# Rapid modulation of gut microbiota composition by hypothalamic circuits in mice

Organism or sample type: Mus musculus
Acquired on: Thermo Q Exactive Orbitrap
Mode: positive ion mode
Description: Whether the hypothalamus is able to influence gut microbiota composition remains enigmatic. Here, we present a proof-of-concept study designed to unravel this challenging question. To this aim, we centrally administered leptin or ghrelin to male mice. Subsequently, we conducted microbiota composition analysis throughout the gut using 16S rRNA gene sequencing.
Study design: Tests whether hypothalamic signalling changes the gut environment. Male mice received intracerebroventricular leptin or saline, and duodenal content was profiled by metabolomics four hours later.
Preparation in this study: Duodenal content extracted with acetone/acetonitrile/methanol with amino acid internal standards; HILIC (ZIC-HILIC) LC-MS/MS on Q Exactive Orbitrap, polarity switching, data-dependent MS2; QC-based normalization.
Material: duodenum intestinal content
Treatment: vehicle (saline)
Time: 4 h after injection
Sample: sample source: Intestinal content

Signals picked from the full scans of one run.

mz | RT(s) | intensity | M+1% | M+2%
108.0681 | 1587 | 5.0e5 | - | -
167.9224 | 1587 | 5.8e4 | - | -
130.1590 | 1590 | 7.4e5 | - | -
74.0600 | 1590 | 3.4e5 | 5 | -
125.9388 | 1590 | 4.0e4 | - | -
76.0393 | 1593 | 4.9e5 | - | -
72.0808 | 1593 | 3.9e5 | - | -
208.9182 | 1593 | 1.7e5 | - | -
114.0622 | 1593 | 9.7e4 | - | -
240.9434 | 1593 | 6.9e4 | - | -
199.9170 | 1593 | 4.9e4 | - | -
266.8766 | 1596 | 3.9e4 | - | -
96.0636 | 1603 | 3.8e5 | - | -
61.0399 | 1603 | 3.2e5 | - | -
82.0481 | 1606 | 7.9e5 | - | -
104.0705 | 1606 | 4.3e5 | - | -
96.0574 | 1606 | 6.3e4 | - | -
83.0580 | 1609 | 4.4e5 | - | -
83.0800 | 1609 | 1.4e5 | - | -
74.0964 | 1616 | 1.2e6 | - | -
146.9803 | 1616 | 7.3e5 | - | -
130.1589 | 1616 | 7.3e5 | - | -
79.9897 | 1616 | 4.3e5 | - | -
123.9407 | 1616 | 4.1e5 | - | -
60.0810 | 1616 | 2.7e5 | - | -
165.9253 | 1616 | 1.7e5 | - | -
76.0757 | 1616 | 1.5e5 | - | -
180.9896 | 1616 | 9.3e4 | - | -
95.0635 | 1616 | 6.0e4 | - | -
181.8992 | 1616 | 5.2e4 | - | -
83.0718 | 1616 | 3.5e4 | - | -
171.9928 | 1616 | 3.4e4 | - | -
132.1018 | 1619 | 1.7e6 | - | -
151.0614 | 1619 | 1.6e6 | - | -
107.9668 | 1619 | 1.5e6 | - | -
148.9933 | 1619 | 6.5e5 | - | -
79.0291 | 1619 | 6.0e5 | - | -
108.0681 | 1619 | 5.7e5 | - | -
88.0756 | 1619 | 4.9e5 | - | -
76.0393 | 1619 | 4.6e5 | - | -
224.0114 | 1619 | 1.6e5 | - | -
114.0621 | 1619 | 8.6e4 | - | -
114.0704 | 1619 | 8.3e4 | - | -
355.3394 | 1619 | 4.1e4 | - | -
164.9672 | 1619 | 3.7e4 | - | -
134.0447 | 1619 | 3.4e4 | - | -
114.0726 | 1619 | 3.4e4 | - | -
66.0340 | 1622 | 2.4e5 | - | -
81.0648 | 1622 | 4.5e4 | - | -
406.2944 | 1622 | 3.9e4 | - | -
67.0418 | 1625 | 4.3e5 | 7 | -
90.0549 | 1638 | 1.5e6 | - | -
130.0862 | 1638 | 1.2e6 | - | -
74.0964 | 1638 | 1.1e6 | - | -
116.0705 | 1638 | 9.5e5 | - | -
108.0681 | 1638 | 6.1e5 | - | -
96.0636 | 1638 | 4.6e5 | - | -
83.0806 | 1638 | 1.8e5 | - | -
82.0526 | 1638 | 7.1e4 | - | -
114.0988 | 1638 | 3.3e4 | - | -
438.3206 | 1638 | 3.2e4 | - | -
107.9667 | 1641 | 1.5e6 | - | -
79.0291 | 1648 | 5.7e5 | - | -
60.0446 | 1648 | 3.6e5 | - | -
84.0807 | 1654 | 9.1e5 | - | -
96.0636 | 1657 | 4.3e5 | - | -
83.0701 | 1657 | 3.5e4 | - | -
116.0705 | 1660 | 9.2e5 | - | -
130.1589 | 1660 | 6.9e5 | - | -
88.0756 | 1660 | 4.7e5 | - | -
84.0442 | 1660 | 5.9e4 | - | -
257.9335 | 1660 | 4.4e4 | - | -
90.0549 | 1664 | 1.4e6 | - | -
60.0810 | 1664 | 2.9e5 | 6 | -
114.0621 | 1664 | 8.8e4 | - | -
82.0526 | 1664 | 8.3e4 | - | -
60.0446 | 1667 | 4.7e5 | - | -
76.0393 | 1667 | 4.7e5 | - | -
104.0705 | 1667 | 4.4e5 | - | -
67.0418 | 1667 | 4.2e5 | - | -
95.0633 | 1667 | 4.6e4 | - | -
208.1191 | 1667 | 4.3e4 | - | -
212.1027 | 1667 | 3.5e4 | - | -
72.0808 | 1670 | 5.2e5 | - | -
61.0399 | 1670 | 3.1e5 | - | -
80.0325 | 1673 | 4.0e4 | - | -
67.0418 | 1683 | 4.1e5 | - | -
83.0803 | 1683 | 2.6e5 | - | -
90.0943 | 1683 | 3.4e4 | - | -
106.0394 | 1683 | 3.2e4 | - | -
107.9667 | 1686 | 9.9e5 | - | -
141.9581 | 1686 | 8.2e4 | - | -
84.0441 | 1686 | 7.6e4 | - | -
249.8436 | 1686 | 5.5e4 | - | -
60.0446 | 1689 | 5.7e5 | 3 | -
213.9826 | 1689 | 3.7e5 | - | -
60.0810 | 1689 | 3.0e5 | - | -
95.0634 | 1689 | 5.6e4 | - | -
180.0217 | 1689 | 3.7e4 | - | -
130.0862 | 1692 | 1.6e6 | - | -
83.0629 | 1692 | 7.4e5 | - | -
241.0015 | 1692 | 1.7e5 | - | -
81.0476 | 1692 | 1.4e5 | - | -
174.9532 | 1692 | 1.0e5 | - | -
81.0648 | 1692 | 5.4e4 | - | -
142.0610 | 1692 | 3.9e4 | - | -
191.8851 | 1692 | 3.7e4 | - | -
90.0549 | 1696 | 1.5e6 | - | -
137.0457 | 1696 | 8.3e5 | - | -
76.0393 | 1696 | 4.2e5 | - | -
79.9898 | 1696 | 4.2e5 | - | -
376.3205 | 1696 | 3.0e5 | - | -
66.0340 | 1696 | 2.3e5 | - | -
502.4976 | 1696 | 6.1e4 | - | -
211.9517 | 1696 | 5.7e4 | - | -
216.1956 | 1696 | 3.3e4 | - | -
116.0705 | 1699 | 1.1e6 | - | -
84.0573 | 1699 | 8.7e5 | - | -
102.0913 | 1699 | 8.5e5 | - | -
352.3205 | 1699 | 8.4e5 | - | -
130.1590 | 1699 | 7.2e5 | - | -
79.0291 | 1699 | 6.3e5 | - | -
94.0525 | 1699 | 5.5e5 | - | -
88.0756 | 1699 | 5.2e5 | - | -
61.0399 | 1699 | 3.8e5 | - | -
172.9562 | 1699 | 3.2e5 | - | -
199.9752 | 1699 | 3.2e5 | - | -
230.9147 | 1699 | 2.1e5 | - | -
440.3366 | 1699 | 1.8e5 | 26 | -
354.3362 | 1699 | 1.6e5 | - | -
232.9114 | 1699 | 1.3e5 | - | -
108.0574 | 1699 | 1.3e5 | - | -
408.3104 | 1699 | 9.1e4 | 29 | -
138.9952 | 1699 | 8.8e4 | - | -
348.2891 | 1699 | 6.2e4 | - | -
167.0814 | 1699 | 4.6e4 | - | -
191.9620 | 1699 | 4.3e4 | - | -
217.9792 | 1699 | 3.9e4 | - | -
282.1192 | 1699 | 3.7e4 | - | -
368.3152 | 1699 | 3.4e4 | - | -
131.5334 | 1699 | 3.4e4 | - | -
154.0974 | 1699 | 3.3e4 | - | -
108.0681 | 1702 | 6.4e5 | - | -
83.0794 | 1702 | 1.4e5 | - | -
82.0527 | 1702 | 7.9e4 | - | -
96.0574 | 1702 | 7.0e4 | - | -
209.0919 | 1702 | 5.9e4 | - | -
226.1183 | 1702 | 4.7e4 | - | -
242.1495 | 1702 | 3.5e4 | - | -
232.9885 | 1702 | 3.3e4 | - | -
215.9791 | 1705 | 1.1e5 | - | -
171.0762 | 1705 | 3.4e4 | - | -
72.0808 | 1708 | 6.4e5 | - | -
123.0552 | 1708 | 6.0e5 | - | -
76.0393 | 1708 | 4.1e5 | - | -
110.0200 | 1708 | 4.1e5 | - | -
62.0603 | 1708 | 2.7e5 | - | -
400.3205 | 1708 | 5.8e4 | - | -
111.0201 | 1708 | 4.0e4 | - | -
83.0401 | 1712 | 3.2e5 | - | -
83.0813 | 1712 | 1.6e5 | - | -
158.0924 | 1712 | 4.0e4 | - | -
89.5066 | 1712 | 3.4e4 | - | -
758.5679 | 1718 | 8.4e4 | 44 | -
782.5667 | 1718 | 3.5e4 | - | -
105.0423 | 1721 | 1.4e6 | - | -
300.2892 | 1721 | 7.0e4 | - | -
201.8649 | 1721 | 3.3e4 | - | -
83.0578 | 1724 | 8.8e5 | - | -
108.0681 | 1724 | 6.4e5 | - | -
324.2893 | 1724 | 8.9e4 | 36 | -
144.0654 | 1724 | 7.4e4 | - | -
81.0641 | 1724 | 5.9e4 | - | -
167.0562 | 1731 | 3.4e4 | - | -
72.0808 | 1734 | 6.9e5 | - | -
67.0418 | 1734 | 3.7e5 | - | -
101.0790 | 1734 | 1.7e5 | - | -
114.0550 | 1734 | 5.7e4 | - | -
84.0608 | 1734 | 4.0e4 | - | -
387.2885 | 1734 | 3.6e4 | - | -
181.0718 | 1734 | 3.4e4 | - | -
107.9667 | 1737 | 8.3e5 | - | -
130.1590 | 1737 | 6.6e5 | - | -
76.0393 | 1737 | 3.8e5 | - | -
83.0806 | 1737 | 2.9e5 | - | -
82.0526 | 1737 | 7.5e4 | - | -
280.2630 | 1737 | 6.8e4 | - | -
256.2631 | 1737 | 6.0e4 | - | -
369.3509 | 1737 | 5.9e4 | - | -
247.8467 | 1737 | 5.8e4 | - | -
72.0444 | 1737 | 5.3e4 | - | -
189.8882 | 1737 | 5.0e4 | - | -
214.1547 | 1737 | 3.9e4 | - | -
188.9269 | 1737 | 3.8e4 | - | -
355.2834 | 1740 | 4.3e4 | - | -
83.0407 | 1747 | 3.2e5 | - | -
102.0913 | 1750 | 9.3e5 | - | -
83.0707 | 1750 | 6.5e4 | - | -
72.0808 | 1753 | 6.9e5 | - | -
83.0524 | 1753 | 9.9e4 | - | -
82.0527 | 1753 | 7.7e4 | - | -
83.0696 | 1753 | 7.6e4 | - | -
90.0549 | 1756 | 1.5e6 | - | -
84.0574 | 1756 | 9.4e5 | 6 | -
60.0446 | 1756 | 8.3e5 | 4 | -
108.0681 | 1756 | 6.3e5 | - | -
137.0457 | 1756 | 6.2e5 | - | -
61.0399 | 1756 | 4.4e5 | - | -
60.0810 | 1756 | 2.6e5 | - | -
101.0709 | 1756 | 1.0e5 | - | -
102.0661 | 1756 | 7.8e4 | - | -
326.3048 | 1756 | 4.9e4 | - | -
786.5985 | 1756 | 4.4e4 | - | -
113.0344 | 1756 | 3.6e4 | - | -
304.2630 | 1756 | 3.5e4 | - | -
76.0393 | 1760 | 3.7e5 | - | -
67.0418 | 1760 | 3.7e5 | - | -
72.0809 | 1763 | 5.9e5 | - | -
84.0442 | 1769 | 1.0e5 | - | -
83.0807 | 1772 | 2.4e5 | - | -
88.0392 | 1776 | 7.7e5 | - | -
102.0913 | 1776 | 6.8e5 | - | -
81.0472 | 1776 | 1.2e5 | - | -
96.0636 | 1779 | 4.3e5 | - | -
82.0526 | 1779 | 8.8e4 | - | -
132.1018 | 1782 | 1.7e6 | - | -
79.9898 | 1782 | 3.5e5 | - | -
62.0603 | 1782 | 2.3e5 | - | -
116.0705 | 1785 | 1.2e6 | - | -
74.0964 | 1785 | 9.5e5 | - | -
94.0525 | 1785 | 4.4e5 | - | -
108.0574 | 1785 | 9.9e4 | - | -
105.0424 | 1792 | 1.1e6 | - | -
114.0620 | 1792 | 5.6e4 | - | -
108.0681 | 1795 | 6.2e5 | - | -
82.0481 | 1801 | 7.5e5 | - | -
84.0807 | 1805 | 1.3e6 | - | -
116.0705 | 1805 | 1.2e6 | - | -
130.1590 | 1805 | 7.8e5 | - | -
72.0808 | 1805 | 6.4e5 | - | -
115.0695 | 1805 | 3.8e5 | - | -
79.9897 | 1805 | 3.6e5 | - | -
67.0418 | 1805 | 3.4e5 | - | -
114.0622 | 1808 | 5.9e4 | - | -
83.0396 | 1811 | 1.4e5 | - | -
66.0340 | 1814 | 1.7e5 | - | -
84.0443 | 1817 | 9.3e4 | - | -
105.0423 | 1827 | 1.2e6 | - | -
130.1590 | 1827 | 8.2e5 | - | -
72.0808 | 1827 | 6.9e5 | - | -
108.0681 | 1827 | 6.4e5 | - | -
137.0457 | 1827 | 6.2e5 | - | -
84.0574 | 1827 | 5.3e5 | - | -
79.9897 | 1827 | 4.0e5 | - | -
60.0810 | 1827 | 2.5e5 | 7 | -
83.0805 | 1827 | 2.0e5 | - | -
95.0635 | 1827 | 6.5e4 | - | -
114.0705 | 1827 | 6.0e4 | - | -
88.0756 | 1831 | 5.9e5 | - | -
66.0340 | 1831 | 1.7e5 | - | -
108.0574 | 1831 | 9.3e4 | - | -
114.0629 | 1831 | 5.4e4 | - | -
116.0705 | 1837 | 1.3e6 | - | -
84.0807 | 1837 | 1.2e6 | - | -
108.0681 | 1837 | 6.3e5 | - | -
82.0526 | 1837 | 8.1e4 | - | -
84.0636 | 1853 | 1.7e6 | - | -
108.0681 | 1856 | 5.4e5 | - | -
82.0526 | 1856 | 7.9e4 | - | -
81.0257 | 1856 | 4.5e4 | - | -
130.1590 | 1860 | 8.5e5 | - | -
76.0393 | 1860 | 3.0e5 | - | -
61.0399 | 1860 | 1.9e5 | - | -
108.0574 | 1860 | 7.9e4 | - | -
114.0619 | 1860 | 3.9e4 | - | -
110.0600 | 1863 | 3.6e4 | - | -
83.0413 | 1866 | 8.7e4 | - | -
96.0573 | 1866 | 5.7e4 | - | -
83.0804 | 1873 | 1.8e5 | - | -
74.0964 | 1876 | 8.4e5 | - | -
94.0525 | 1876 | 4.4e5 | - | -
61.0399 | 1876 | 2.0e5 | - | -
66.0340 | 1876 | 1.7e5 | - | -
84.0443 | 1876 | 9.7e4 | - | -
81.0642 | 1876 | 5.1e4 | - | -
90.0549 | 1879 | 1.5e6 | - | -
116.0705 | 1879 | 1.3e6 | - | -
108.0681 | 1879 | 6.0e5 | - | -
79.0291 | 1879 | 5.0e5 | - | -
84.0574 | 1879 | 4.8e5 | - | -
79.9897 | 1879 | 3.6e5 | - | -
151.0614 | 1882 | 1.7e6 | - | -
60.0447 | 1882 | 3.6e5 | - | -
60.0810 | 1882 | 2.5e5 | - | -
62.0603 | 1882 | 1.7e5 | - | -
84.0807 | 1886 | 1.3e6 | - | -
130.1590 | 1886 | 9.7e5 | - | -
88.0756 | 1886 | 5.4e5 | - | -
96.0573 | 1892 | 5.9e4 | - | -
82.0526 | 1896 | 7.9e4 | - | -
67.0419 | 1905 | 2.6e5 | - | -
151.0613 | 1909 | 1.8e6 | - | -
90.0549 | 1909 | 1.4e6 | - | -
84.0807 | 1909 | 1.3e6 | - | -
74.0964 | 1909 | 8.9e5 | - | -
108.0681 | 1909 | 6.3e5 | - | -
137.0457 | 1909 | 5.3e5 | - | -
123.0552 | 1909 | 3.6e5 | - | -
79.9897 | 1912 | 3.3e5 | - | -
60.0810 | 1912 | 2.5e5 | - | -
83.0408 | 1918 | 1.1e5 | - | -
83.0806 | 1922 | 1.6e5 | - | -
90.0549 | 1931 | 1.3e6 | - | -
83.0397 | 1931 | 1.6e5 | - | -
74.0964 | 1935 | 8.2e5 | - | -
108.0574 | 1935 | 7.7e4 | - | -
84.0443 | 1938 | 1.0e5 | - | -
84.0574 | 1941 | 5.0e5 | - | -
79.9898 | 1941 | 3.9e5 | - | -
146.9802 | 1944 | 1.3e6 | - | -
60.0447 | 1944 | 3.8e5 | - | -
96.0574 | 1944 | 5.5e4 | - | -
326.3048 | 1944 | 3.8e4 | - | -
90.0549 | 1947 | 1.4e6 | - | -
137.0457 | 1947 | 5.1e5 | - | -
83.0632 | 1947 | 4.1e5 | - | -
83.0806 | 1951 | 1.7e5 | - | -
62.0603 | 1951 | 1.6e5 | - | -
130.1590 | 1954 | 1.7e6 | - | -
84.0807 | 1954 | 1.3e6 | - | -
76.0393 | 1954 | 2.6e5 | - | -
60.0810 | 1954 | 2.5e5 | - | -
82.0526 | 1954 | 7.5e4 | - | -
88.0756 | 1957 | 6.1e5 | - | -
105.9533 | 1957 | 5.5e4 | - | -
105.0425 | 1961 | 6.4e5 | - | -
76.0393 | 1974 | 2.2e5 | - | -
